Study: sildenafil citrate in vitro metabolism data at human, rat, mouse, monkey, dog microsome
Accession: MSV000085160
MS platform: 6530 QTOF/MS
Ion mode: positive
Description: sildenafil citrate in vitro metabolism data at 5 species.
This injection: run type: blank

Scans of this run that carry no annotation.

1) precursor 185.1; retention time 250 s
mz <- c(100.3, 101.0, 102.0, 102.9, 103.0, 103.9, 104.9, 117.0, 122.9, 126.9, 127.1, 127.9, 128.5, 129.0, 134.9, 142.9, 157.9, 160.9, 161.0, 162.9, 166.9, 170.4)
intensity <- c(5, 35, 4, 100, 17, 28, 9, 13, 16, 42, 4, 40, 4, 19, 7, 42, 18, 25, 6, 6, 21, 4)

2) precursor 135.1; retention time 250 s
mz <- c(102.0, 104.0, 104.2, 104.7, 105.1, 106.1, 108.1, 119.0, 120.4, 121.1, 122.0, 129.1, 135.4)
intensity <- c(33, 61, 20, 7, 39, 62, 100, 68, 7, 7, 10, 7, 7)

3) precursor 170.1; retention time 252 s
mz <- c(100.2, 101.0, 101.4, 102.9, 103.9, 104.4, 105.0, 105.0, 105.0, 106.3, 109.6, 111.0, 121.0, 125.4, 126.9, 130.6, 135.5, 142.9, 144.9, 151.2, 160.2, 165.2)
intensity <- c(8, 12, 7, 100, 29, 18, 9, 7, 14, 9, 6, 8, 13, 11, 30, 7, 6, 28, 16, 8, 7, 9)

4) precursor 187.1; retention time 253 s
mz <- c(101.0, 102.6, 102.9, 103.1, 104.0, 104.9, 112.1, 120.1, 122.9, 126.9, 129.9, 133.9, 139.6, 142.8, 142.9, 144.9, 153.1, 156.5, 160.9, 162.9, 163.0, 171.0)
intensity <- c(78, 5, 100, 9, 5, 10, 4, 21, 15, 39, 12, 11, 4, 4, 5, 27, 5, 5, 34, 27, 4, 4)

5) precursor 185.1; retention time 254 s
mz <- c(101.3, 101.3, 102.2, 102.9, 103.9, 104.9, 105.2, 121.0, 122.3, 124.9, 126.9, 134.9, 141.0, 141.9, 142.1, 143.9, 144.9, 145.9, 146.0, 146.1, 152.3, 165.0)
intensity <- c(4, 4, 6, 100, 33, 8, 6, 20, 4, 9, 20, 19, 17, 4, 4, 13, 11, 25, 4, 5, 4, 20)

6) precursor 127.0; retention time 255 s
mz <- c(101.9, 102.9, 103.5, 105.0, 113.0, 118.9, 122.5, 122.8)
intensity <- c(54, 8, 9, 100, 11, 39, 11, 12)

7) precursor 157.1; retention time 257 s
mz <- c(102.0, 102.9, 106.8, 109.7, 117.1, 119.0, 119.4, 121.0, 121.9, 131.4, 147.6, 153.5, 153.5)
intensity <- c(12, 100, 12, 12, 63, 42, 22, 13, 20, 14, 14, 13, 14)

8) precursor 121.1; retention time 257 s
mz <- c(100.1, 102.9, 104.4, 104.6, 104.9, 106.1, 106.2, 107.6, 112.6, 121.1, 121.2)
intensity <- c(3, 36, 4, 4, 8, 100, 4, 3, 3, 35, 3)

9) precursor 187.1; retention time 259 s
mz <- c(101.0, 101.1, 102.0, 102.9, 103.9, 105.0, 105.8, 109.0, 113.0, 113.0, 113.3, 118.9, 120.9, 123.0, 127.5, 129.0, 146.0, 152.9, 153.9, 162.0, 166.3, 171.5)
intensity <- c(72, 8, 25, 100, 89, 60, 6, 15, 20, 6, 6, 36, 25, 21, 9, 7, 9, 12, 7, 19, 5, 6)

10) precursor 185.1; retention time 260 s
mz <- c(101.0, 101.0, 101.0, 102.0, 102.9, 103.3, 104.9, 118.9, 120.9, 122.9, 126.9, 128.3, 131.0, 140.1, 142.9, 144.0, 144.9, 145.1, 152.0, 154.8, 161.0, 173.0)
intensity <- c(16, 11, 10, 21, 100, 6, 15, 9, 13, 15, 9, 7, 12, 8, 5, 10, 36, 4, 6, 10, 9, 6)

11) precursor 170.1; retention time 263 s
mz <- c(102.9, 103.1, 115.0, 123.1, 123.3, 127.0, 128.1, 132.9, 140.5, 144.9, 147.2, 154.2, 163.3, 163.3, 164.9, 165.9)
intensity <- c(100, 4, 14, 4, 8, 12, 23, 10, 3, 5, 4, 5, 4, 3, 7, 4)

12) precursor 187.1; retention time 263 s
mz <- c(101.0, 101.0, 101.1, 103.0, 104.0, 104.9, 104.9, 105.0, 105.1, 105.8, 109.0, 113.0, 115.6, 122.9, 128.8, 142.9, 143.4, 164.7, 172.5, 183.3)
intensity <- c(100, 26, 6, 34, 60, 4, 15, 20, 4, 5, 11, 14, 4, 27, 6, 16, 3, 4, 4, 3)

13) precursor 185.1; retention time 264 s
mz <- c(101.0, 101.2, 102.0, 102.9, 103.0, 103.1, 103.3, 106.0, 110.0, 122.0, 122.9, 123.0, 123.1, 127.0, 127.9, 128.9, 129.5, 130.1, 131.9, 140.9, 143.0, 144.9)
intensity <- c(43, 5, 10, 100, 17, 5, 5, 8, 11, 7, 26, 4, 8, 8, 9, 12, 4, 10, 6, 8, 17, 7)

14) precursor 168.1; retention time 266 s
mz <- c(102.9, 104.9, 105.0, 109.0, 112.5, 115.3, 119.6, 123.0, 126.8, 129.0, 129.2, 147.1)
intensity <- c(55, 16, 15, 20, 9, 10, 8, 15, 10, 100, 9, 14)

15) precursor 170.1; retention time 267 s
mz <- c(102.0, 102.9, 103.0, 104.9, 119.9, 121.0, 121.0, 123.9, 128.1, 131.0, 133.0, 135.8, 137.8, 139.7, 142.9, 143.0, 153.0, 155.1, 157.5, 167.7)
intensity <- c(35, 59, 71, 52, 7, 31, 10, 100, 16, 37, 26, 7, 7, 6, 35, 15, 7, 7, 9, 7)

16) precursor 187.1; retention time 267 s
mz <- c(101.0, 101.0, 102.9, 104.0, 122.0, 123.0, 124.2, 126.9, 131.0, 131.1, 133.0, 139.0, 142.9, 143.9, 144.0, 144.1, 159.9, 160.9, 178.9, 181.4, 182.4, 182.9)
intensity <- c(84, 12, 77, 77, 24, 92, 18, 43, 28, 9, 100, 51, 53, 52, 44, 11, 14, 19, 28, 13, 9, 11)

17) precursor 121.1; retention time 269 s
mz <- c(102.9, 103.1, 106.1, 106.1, 106.2, 110.2, 118.1)
intensity <- c(76, 4, 100, 3, 3, 9, 3)

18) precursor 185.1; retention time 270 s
mz <- c(101.0, 101.0, 102.9, 103.0, 103.5, 103.9, 104.9, 110.1, 111.1, 113.0, 125.9, 128.3, 129.0, 129.6, 142.9, 144.1, 144.9, 152.1, 160.9, 163.1, 169.2, 182.1)
intensity <- c(83, 58, 100, 6, 7, 19, 21, 6, 9, 7, 19, 6, 26, 9, 17, 10, 32, 26, 20, 5, 12, 8)

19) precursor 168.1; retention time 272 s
mz <- c(101.0, 102.1, 102.9, 103.1, 103.9, 104.9, 112.7, 113.6, 117.8, 118.9, 129.2, 130.7, 134.3, 142.9, 143.9, 144.0, 156.5, 157.6)
intensity <- c(35, 5, 100, 10, 6, 21, 5, 5, 6, 10, 5, 5, 5, 12, 44, 6, 5, 5)

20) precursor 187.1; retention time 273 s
mz <- c(101.0, 101.0, 101.1, 102.9, 103.9, 104.4, 105.0, 106.0, 107.0, 122.9, 129.0, 133.9, 134.9, 142.9, 144.0, 144.1, 145.5, 147.7, 160.9, 163.4, 177.2, 182.9)
intensity <- c(100, 4, 6, 41, 27, 7, 25, 6, 16, 18, 6, 15, 11, 16, 6, 22, 6, 11, 25, 13, 16, 19)

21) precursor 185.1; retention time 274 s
mz <- c(101.0, 102.9, 103.9, 104.9, 112.0, 115.2, 117.1, 121.0, 122.9, 126.9, 127.9, 129.1, 132.0, 132.9, 139.7, 140.9, 142.9, 144.1, 144.9, 155.6, 158.9, 160.9)
intensity <- c(55, 100, 12, 14, 3, 3, 14, 16, 37, 24, 12, 5, 6, 13, 4, 7, 31, 12, 10, 3, 4, 9)

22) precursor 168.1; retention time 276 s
mz <- c(100.3, 101.0, 102.0, 103.0, 107.0, 109.0, 116.1, 118.9, 124.2, 128.2, 150.8, 154.0, 158.1, 159.4)
intensity <- c(23, 16, 51, 27, 63, 59, 38, 100, 9, 9, 10, 10, 9, 9)

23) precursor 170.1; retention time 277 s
mz <- c(101.0, 101.0, 102.9, 103.1, 104.0, 109.0, 112.0, 121.7, 124.9, 125.0, 130.8, 134.9, 143.2, 143.9, 144.9, 145.9, 148.3)
intensity <- c(8, 40, 100, 7, 6, 48, 16, 5, 45, 7, 6, 8, 8, 17, 19, 12, 5)

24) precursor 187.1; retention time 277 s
mz <- c(100.6, 101.0, 102.9, 103.0, 104.9, 115.9, 121.0, 125.2, 126.3, 126.9, 127.7, 131.2, 142.9, 172.1, 183.2)
intensity <- c(7, 78, 86, 12, 100, 6, 13, 11, 11, 57, 6, 8, 14, 6, 8)

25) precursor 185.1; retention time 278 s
mz <- c(101.0, 102.9, 103.1, 103.6, 103.7, 103.9, 104.2, 105.0, 121.0, 123.0, 123.9, 124.9, 126.9, 129.0, 129.0, 130.0, 138.0, 142.9, 143.0, 145.7, 169.7, 184.9)
intensity <- c(60, 100, 19, 4, 4, 13, 6, 9, 39, 21, 5, 13, 22, 27, 19, 17, 7, 28, 5, 5, 4, 11)

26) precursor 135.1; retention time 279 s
mz <- c(101.1, 101.6, 103.0, 112.0, 121.1)
intensity <- c(9, 10, 100, 10, 34)

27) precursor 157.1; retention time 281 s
mz <- c(101.0, 102.9, 105.2, 106.4, 112.8, 116.1, 119.5, 121.7, 122.9, 123.1, 124.2, 134.9, 140.1, 140.5, 141.3, 148.4, 149.3)
intensity <- c(96, 100, 7, 7, 7, 30, 12, 8, 27, 8, 6, 54, 12, 10, 8, 5, 9)

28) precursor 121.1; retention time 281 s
mz <- c(102.9, 106.1, 106.3, 106.5, 107.1, 113.0, 121.1)
intensity <- c(35, 100, 7, 5, 28, 4, 8)

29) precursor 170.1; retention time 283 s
mz <- c(101.0, 101.1, 102.9, 104.0, 108.1, 108.6, 111.2, 115.5, 118.7, 120.9, 121.5, 122.9, 129.8, 131.0, 142.9, 143.0, 151.5, 155.7, 162.3, 165.4)
intensity <- c(100, 9, 54, 60, 8, 8, 8, 8, 15, 92, 9, 66, 11, 10, 39, 21, 11, 11, 9, 10)

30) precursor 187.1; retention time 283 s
mz <- c(101.0, 101.0, 102.0, 102.9, 103.0, 104.9, 109.0, 113.0, 115.0, 117.0, 118.9, 121.0, 123.0, 127.9, 130.9, 137.9, 140.9, 142.9, 143.9, 144.9, 172.1, 172.1)
intensity <- c(100, 28, 20, 22, 10, 48, 8, 5, 26, 5, 23, 11, 16, 3, 17, 17, 19, 4, 25, 16, 11, 3)

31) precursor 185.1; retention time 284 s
mz <- c(101.0, 101.3, 102.9, 102.9, 103.0, 103.1, 103.3, 103.4, 103.9, 104.9, 111.4, 113.0, 114.7, 121.0, 127.9, 128.9, 130.0, 134.9, 142.9, 144.8, 161.0, 180.9)
intensity <- c(46, 4, 8, 100, 20, 4, 4, 3, 5, 6, 4, 8, 3, 23, 4, 5, 3, 34, 11, 3, 3, 8)

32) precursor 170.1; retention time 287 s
mz <- c(100.8, 101.0, 103.0, 109.0, 109.3, 112.8, 121.0, 124.0, 128.0, 129.4, 129.5, 133.9, 134.9, 143.9, 149.5, 155.4, 160.9, 167.1)
intensity <- c(23, 85, 79, 19, 9, 8, 8, 27, 8, 11, 8, 50, 100, 75, 11, 10, 7, 14)

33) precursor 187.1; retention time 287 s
mz <- c(101.0, 101.4, 102.9, 103.2, 104.0, 104.9, 107.9, 111.0, 111.9, 117.0, 117.0, 122.9, 128.9, 131.0, 133.0, 142.9, 146.1, 148.9, 160.9, 162.4, 170.9, 181.9)
intensity <- c(54, 21, 100, 14, 55, 13, 90, 24, 28, 32, 27, 48, 68, 28, 37, 73, 76, 24, 37, 28, 36, 66)

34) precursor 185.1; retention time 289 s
mz <- c(101.0, 102.0, 102.9, 103.0, 104.9, 105.0, 106.4, 106.7, 110.0, 111.1, 122.9, 123.3, 125.0, 126.7, 128.9, 129.0, 129.0, 130.1, 141.0, 143.9, 144.9, 163.0)
intensity <- c(52, 5, 100, 17, 24, 36, 5, 11, 5, 6, 8, 6, 19, 4, 7, 23, 4, 28, 23, 40, 28, 13)

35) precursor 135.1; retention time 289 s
mz <- c(102.9, 105.0, 107.2, 109.0, 118.9, 120.1, 126.3)
intensity <- c(100, 44, 11, 39, 25, 25, 12)

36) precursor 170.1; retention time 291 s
mz <- c(101.0, 102.9, 104.9, 107.5, 109.0, 109.0, 110.5, 112.9, 113.9, 117.5, 119.9, 128.9, 129.9, 134.9, 142.6)
intensity <- c(41, 100, 39, 5, 24, 5, 6, 6, 6, 9, 6, 6, 6, 59, 7)

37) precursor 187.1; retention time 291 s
mz <- c(101.0, 102.9, 103.7, 104.9, 105.0, 108.2, 115.0, 120.9, 121.1, 123.0, 123.9, 124.9, 126.9, 129.0, 139.9, 142.0, 142.9, 144.9, 146.0, 154.9, 162.1, 174.9)
intensity <- c(100, 85, 9, 62, 9, 8, 17, 92, 9, 25, 17, 41, 58, 51, 25, 8, 24, 8, 30, 14, 9, 43)

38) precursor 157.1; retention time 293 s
mz <- c(101.0, 101.0, 101.1, 102.0, 102.9, 113.9, 117.8, 118.0, 121.0, 121.6, 122.0, 122.6, 130.8, 132.2, 132.7)
intensity <- c(28, 22, 9, 44, 100, 12, 11, 11, 43, 10, 12, 11, 10, 26, 10)

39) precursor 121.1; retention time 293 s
mz <- c(102.9, 103.3, 104.9, 106.1, 113.6)
intensity <- c(8, 12, 10, 100, 6)

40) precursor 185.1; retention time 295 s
mz <- c(101.0, 101.3, 102.9, 103.1, 105.0, 107.1, 108.0, 108.1, 109.0, 121.3, 121.4, 122.9, 124.0, 134.6, 134.9, 139.9, 142.9, 143.2, 143.9, 158.9, 163.9, 167.6)
intensity <- c(83, 11, 100, 8, 48, 8, 14, 37, 77, 9, 9, 67, 15, 9, 34, 21, 30, 12, 21, 7, 59, 7)

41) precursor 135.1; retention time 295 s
mz <- c(100.4, 102.9, 110.8, 120.1, 121.1, 121.6, 122.1, 125.4, 125.9)
intensity <- c(9, 38, 8, 56, 100, 10, 10, 9, 10)

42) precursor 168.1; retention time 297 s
mz <- c(103.2, 103.8, 105.1, 107.7, 109.6, 110.0, 118.7, 119.3, 123.0, 123.9, 133.0, 137.7, 142.7, 145.7, 151.8, 160.5, 161.9, 167.8)
intensity <- c(23, 10, 100, 10, 18, 47, 10, 10, 70, 19, 63, 11, 10, 18, 11, 11, 13, 11)

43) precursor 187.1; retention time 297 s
mz <- c(101.0, 101.1, 101.3, 101.4, 101.9, 102.0, 102.1, 102.2, 102.9, 103.1, 104.0, 104.0, 105.0, 112.6, 116.4, 116.5, 119.1, 120.5, 125.9, 126.9, 142.9, 173.1)
intensity <- c(100, 4, 6, 5, 8, 11, 30, 5, 83, 4, 3, 5, 27, 4, 35, 4, 9, 3, 15, 5, 40, 11)

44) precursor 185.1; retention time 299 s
mz <- c(101.0, 102.8, 102.9, 103.0, 104.9, 105.0, 105.3, 108.5, 118.9, 121.0, 123.9, 125.0, 126.9, 127.8, 130.1, 141.9, 143.0, 144.9, 159.4, 162.9, 173.9, 183.5)
intensity <- c(88, 6, 100, 10, 22, 9, 4, 4, 11, 18, 4, 9, 4, 4, 14, 20, 18, 6, 4, 8, 9, 4)

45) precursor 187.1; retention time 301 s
mz <- c(100.5, 101.0, 101.1, 102.9, 104.0, 104.5, 105.0, 108.2, 109.0, 119.1, 133.0, 143.0, 145.1, 148.9, 149.0, 156.0, 160.7, 160.9)
intensity <- c(3, 100, 6, 31, 44, 7, 7, 5, 21, 4, 6, 16, 3, 17, 3, 3, 3, 13)

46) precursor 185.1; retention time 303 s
mz <- c(101.0, 101.0, 102.1, 102.9, 103.0, 103.1, 104.9, 115.9, 116.2, 118.9, 120.9, 122.9, 126.9, 128.0, 128.1, 130.3, 137.9, 138.9, 142.9, 147.9, 148.2, 148.5)
intensity <- c(74, 18, 11, 100, 20, 5, 32, 16, 5, 21, 31, 20, 10, 7, 18, 5, 15, 19, 31, 5, 6, 4)

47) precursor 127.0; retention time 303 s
mz <- c(101.0, 109.9, 111.1, 126.8)
intensity <- c(42, 100, 14, 12)

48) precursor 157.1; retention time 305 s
mz <- c(101.0, 102.9, 103.0, 104.3, 105.4, 107.8, 112.1, 114.4, 122.9, 123.0, 128.1, 130.7, 133.6, 144.3, 144.9)
intensity <- c(26, 100, 6, 9, 6, 6, 6, 5, 38, 8, 40, 5, 5, 5, 16)

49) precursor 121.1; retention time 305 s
mz <- c(101.2, 102.9, 103.1, 103.3, 104.9, 106.1, 106.2, 106.4, 107.1, 107.2, 108.1, 118.6)
intensity <- c(4, 44, 19, 3, 16, 100, 3, 5, 19, 10, 3, 7)

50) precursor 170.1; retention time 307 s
mz <- c(100.1, 101.0, 101.7, 102.9, 103.0, 104.5, 107.0, 111.2, 124.9, 126.9, 142.9, 143.0, 151.6, 165.2)
intensity <- c(6, 62, 5, 100, 15, 7, 49, 5, 36, 80, 57, 7, 6, 5)

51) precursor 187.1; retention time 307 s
mz <- c(101.0, 102.0, 102.7, 102.9, 103.0, 104.0, 105.9, 106.0, 110.0, 119.6, 119.6, 126.0, 132.9, 155.0, 157.5, 158.9, 161.9, 168.8, 183.1)
intensity <- c(100, 6, 6, 61, 5, 8, 10, 10, 15, 2, 2, 7, 2, 2, 2, 11, 7, 6, 3)

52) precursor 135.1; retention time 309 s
mz <- c(101.0, 101.5, 102.2, 104.0, 104.1, 106.1, 107.1, 110.7, 120.1, 125.4, 134.9)
intensity <- c(100, 10, 12, 16, 12, 25, 24, 9, 94, 9, 15)

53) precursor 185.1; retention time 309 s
mz <- c(101.0, 101.1, 102.9, 103.9, 104.9, 105.0, 107.0, 114.7, 115.1, 121.0, 123.6, 124.1, 126.9, 128.9, 140.9, 142.9, 151.4, 156.2, 160.9, 162.9, 164.5, 168.1)
intensity <- c(60, 4, 100, 10, 35, 36, 15, 4, 4, 17, 5, 12, 24, 19, 8, 21, 4, 4, 5, 33, 4, 4)

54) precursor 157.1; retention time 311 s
mz <- c(103.0, 103.1, 108.3, 111.9, 112.9, 114.7, 115.1, 115.3, 116.5, 117.1, 121.0, 123.0, 127.9, 130.5, 134.1, 151.0)
intensity <- c(100, 5, 5, 5, 22, 5, 9, 8, 5, 5, 30, 31, 5, 6, 6, 5)

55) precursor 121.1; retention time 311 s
mz <- c(102.1, 102.9, 103.1, 103.2, 103.9, 104.0, 105.1, 105.9, 106.1, 106.1, 106.2, 107.1, 119.1, 121.1)
intensity <- c(3, 3, 16, 4, 12, 3, 19, 4, 100, 4, 5, 21, 4, 3)

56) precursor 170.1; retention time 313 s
mz <- c(102.9, 103.1, 103.6, 103.9, 104.9, 121.0, 121.2, 127.1, 129.1, 130.0, 140.9, 142.7, 154.9, 158.0, 162.9)
intensity <- c(100, 6, 4, 19, 7, 14, 6, 15, 5, 8, 10, 5, 4, 5, 11)

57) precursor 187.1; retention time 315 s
mz <- c(101.0, 102.0, 102.9, 103.0, 103.7, 104.9, 110.7, 118.1, 120.0, 121.0, 129.0, 132.0, 135.9, 142.0, 143.4, 144.9, 146.9, 147.8, 175.3)
intensity <- c(100, 23, 48, 17, 13, 37, 17, 70, 28, 39, 20, 68, 8, 8, 8, 14, 16, 16, 12)

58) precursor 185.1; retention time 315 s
mz <- c(101.0, 102.9, 104.9, 110.9, 111.0, 112.9, 121.0, 126.2, 127.1, 129.2, 130.4, 133.6, 136.2, 142.9, 143.4, 153.7, 162.8, 169.0, 170.1, 172.2, 177.9, 181.6)
intensity <- c(26, 100, 25, 37, 20, 7, 23, 4, 5, 3, 6, 5, 4, 65, 4, 3, 4, 11, 9, 4, 25, 4)

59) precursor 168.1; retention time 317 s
mz <- c(102.0, 102.9, 108.8, 111.3, 117.1, 124.4, 137.0, 161.3, 161.9)
intensity <- c(11, 100, 8, 8, 29, 8, 7, 9, 24)

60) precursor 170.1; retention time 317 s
mz <- c(102.9, 104.1, 111.1, 115.2, 119.1, 123.1, 129.8, 132.8, 132.9, 134.9, 142.9, 146.9, 157.1)
intensity <- c(100, 7, 6, 7, 13, 6, 7, 6, 22, 74, 20, 10, 14)

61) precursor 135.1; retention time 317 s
mz <- c(101.0, 102.0, 103.0, 117.5, 120.1, 121.1, 121.1)
intensity <- c(17, 36, 32, 8, 62, 100, 10)

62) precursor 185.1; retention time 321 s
mz <- c(100.8, 101.0, 102.9, 103.3, 103.9, 105.0, 106.4, 111.3, 121.4, 123.1, 125.9, 126.9, 127.9, 138.9, 144.4, 146.9, 157.1, 158.9, 160.9, 162.9, 168.9, 178.9)
intensity <- c(7, 18, 100, 8, 20, 18, 6, 4, 4, 4, 7, 17, 13, 17, 4, 13, 16, 12, 28, 7, 10, 6)

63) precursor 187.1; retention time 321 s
mz <- c(100.1, 101.0, 102.9, 103.0, 103.6, 104.0, 104.9, 105.0, 105.4, 109.0, 110.3, 110.9, 117.0, 121.0, 123.1, 124.9, 128.9, 138.9, 170.3, 171.0)
intensity <- c(49, 82, 100, 80, 8, 61, 35, 7, 8, 14, 9, 12, 8, 7, 8, 77, 54, 72, 11, 8)
